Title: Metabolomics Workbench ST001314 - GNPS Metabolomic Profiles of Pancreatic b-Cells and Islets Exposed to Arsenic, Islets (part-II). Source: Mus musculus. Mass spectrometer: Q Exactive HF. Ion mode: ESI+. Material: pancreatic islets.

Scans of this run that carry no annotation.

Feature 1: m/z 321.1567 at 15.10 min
173.012	261
173.079	245
174.989	448
177.006	185
189.006	311
247.123	180
257.145	299
261.178	678
275.119	262
279.187	999
293.128	928
293.201	246
303.228	186
311.139	159

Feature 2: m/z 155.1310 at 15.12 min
60.081	518
95.008	54
99.003	101
106.943	447
108.959	438
108.990	46
113.019	999
120.960	65
122.975	134
123.004	94
124.954	74
127.034	141
136.954	53
141.014	584

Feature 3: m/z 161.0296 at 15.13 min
95.008	24
96.938	100
97.004	47
113.019	124
114.949	47
115.015	995
119.017	40
127.035	416
129.030	999
132.959	50
133.025	113
146.974	74
147.014	69
147.041	84

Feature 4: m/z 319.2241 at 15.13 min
84.959	114
103.054	295
143.048	73
145.064	338
155.059	359
191.016	379
241.167	94
255.211	89
259.175	571
273.113	212
273.194	193
277.185	999
291.125	361
291.201	218

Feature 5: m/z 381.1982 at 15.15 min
56.965	355
80.948	43
269.178	68
287.188	70
289.208	40
317.147	75
323.162	197
335.158	240
349.173	67
353.166	999
354.174	44
367.185	163
371.080	29
371.178	335

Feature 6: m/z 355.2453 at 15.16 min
83.085	24
84.960	20
91.057	20
95.085	25
97.101	13
109.102	12
142.938	30
218.868	13
285.011	24
323.161	551
323.964	13
324.168	40
341.238	60
355.246	999

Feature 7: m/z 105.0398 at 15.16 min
60.044	138
70.065	565
88.076	999
89.075	61

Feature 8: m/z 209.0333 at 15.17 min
84.960	999
98.987	37
100.958	54
102.970	163
116.986	30
120.981	36
134.998	25
144.949	21
144.984	68
162.959	42
162.996	254
177.011	64
181.005	32

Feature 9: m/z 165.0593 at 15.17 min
70.980	171
84.960	999
91.940	195
102.009	180
102.970	150
104.948	781
106.964	756
119.019	159
120.020	948
121.016	460
122.958	126
134.035	140
138.031	191
152.969	162

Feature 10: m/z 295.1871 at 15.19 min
60.081	999
84.960	135
90.977	81
174.900	113
192.910	117
208.880	99
236.877	132
248.901	188
250.896	99
254.884	97
266.911	146
268.905	123
280.920	90
281.913	64

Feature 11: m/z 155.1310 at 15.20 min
60.081	495
95.008	69
99.003	107
106.943	454
108.959	469
108.990	48
113.019	999
120.959	67
122.975	120
123.004	100
124.954	60
127.034	119
136.954	47
141.014	576

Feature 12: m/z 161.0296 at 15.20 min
95.008	29
96.938	99
97.004	61
113.019	121
114.948	45
115.015	999
119.017	40
127.035	395
129.030	932
132.959	34
133.025	98
146.974	63
147.015	60
147.041	64

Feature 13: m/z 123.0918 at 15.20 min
59.930	42
60.938	56
76.933	23
77.941	40
81.070	20
90.948	21
93.936	76
94.943	45
95.951	18
106.944	358
108.959	194
109.966	29
120.960	42
123.093	999

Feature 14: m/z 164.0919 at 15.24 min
68.982	186
72.937	97
74.953	104
86.993	115
87.971	152
88.968	244
99.935	814
101.008	481
104.963	409
117.946	572
119.019	999
131.961	256
132.958	163
149.972	134

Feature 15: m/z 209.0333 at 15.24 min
84.960	999
98.986	31
100.958	51
102.970	162
116.986	24
120.980	38
134.994	26
144.949	24
144.984	73
149.012	22
162.959	46
162.995	251
177.007	67
181.002	33

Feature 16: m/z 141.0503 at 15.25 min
82.947	31
95.009	91
96.963	49
97.024	25
99.003	25
113.019	703
123.055	31
127.013	27
127.034	999

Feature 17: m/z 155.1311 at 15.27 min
60.081	518
95.008	60
99.003	104
106.943	450
108.959	489
108.990	47
113.019	999
120.959	64
122.975	129
123.003	105
124.954	66
127.034	134
136.954	60
141.013	535

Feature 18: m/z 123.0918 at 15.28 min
59.930	37
60.938	55
76.933	17
77.941	34
81.070	22
93.936	67
94.944	48
95.951	19
106.943	341
108.959	188
109.968	34
118.944	19
120.959	38
123.093	999

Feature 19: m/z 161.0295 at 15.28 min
95.008	29
96.937	102
97.004	55
113.019	124
114.948	47
115.015	999
119.017	40
127.035	408
129.030	949
132.959	44
133.025	120
146.974	78
147.014	74
147.041	95

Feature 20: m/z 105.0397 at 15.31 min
60.045	114
70.065	674
88.076	999
101.126	62

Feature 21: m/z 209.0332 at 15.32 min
84.960	999
98.986	32
100.958	51
102.970	142
116.986	28
120.981	33
134.994	22
144.949	21
144.984	71
162.959	43
162.995	237
177.010	63
181.002	31

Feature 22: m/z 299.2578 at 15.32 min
57.070	313
69.070	463
81.070	484
83.085	684
85.101	309
95.085	635
97.101	627
109.101	413
111.116	411
113.096	280
123.117	257
245.226	287
263.237	361
299.256	999

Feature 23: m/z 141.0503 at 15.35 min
95.008	79
96.962	65
111.022	22
113.019	658
125.039	26
127.013	37
127.034	999
128.038	24

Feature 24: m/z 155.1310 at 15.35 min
60.081	579
95.008	57
99.003	107
106.943	513
108.959	554
108.990	44
113.019	999
120.959	71
122.975	146
123.004	105
124.954	77
127.034	145
136.954	62
141.014	576

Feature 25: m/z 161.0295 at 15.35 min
95.009	22
96.938	97
97.004	55
113.019	132
114.949	49
115.014	999
119.018	37
127.035	410
129.030	981
132.959	39
133.025	109
146.974	65
147.014	67
147.041	86

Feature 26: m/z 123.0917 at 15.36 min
59.930	37
60.938	50
76.934	18
77.941	31
81.070	30
83.061	15
93.936	57
94.943	44
95.952	22
106.943	344
108.959	205
109.968	24
120.960	40
123.093	999

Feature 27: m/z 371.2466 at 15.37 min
321.209	740
322.213	45
339.220	999
340.226	56
353.236	62
357.230	885
358.233	49

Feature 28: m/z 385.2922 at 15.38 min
60.081	16
321.210	111
336.185	173
339.222	204
340.223	17
353.180	18
353.245	18
354.190	32
357.233	108
368.213	14
371.188	16
371.253	16
375.241	12
385.292	999

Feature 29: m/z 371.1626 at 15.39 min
285.006	21
321.209	633
339.220	999
340.227	21
353.236	83
357.231	771
371.161	524

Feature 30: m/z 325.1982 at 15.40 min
95.010	178
96.989	259
109.027	119
124.050	174
139.036	211
153.052	999
169.046	200
181.085	65
221.098	43
293.123	46
293.203	41
307.178	100
308.294	163
311.192	44
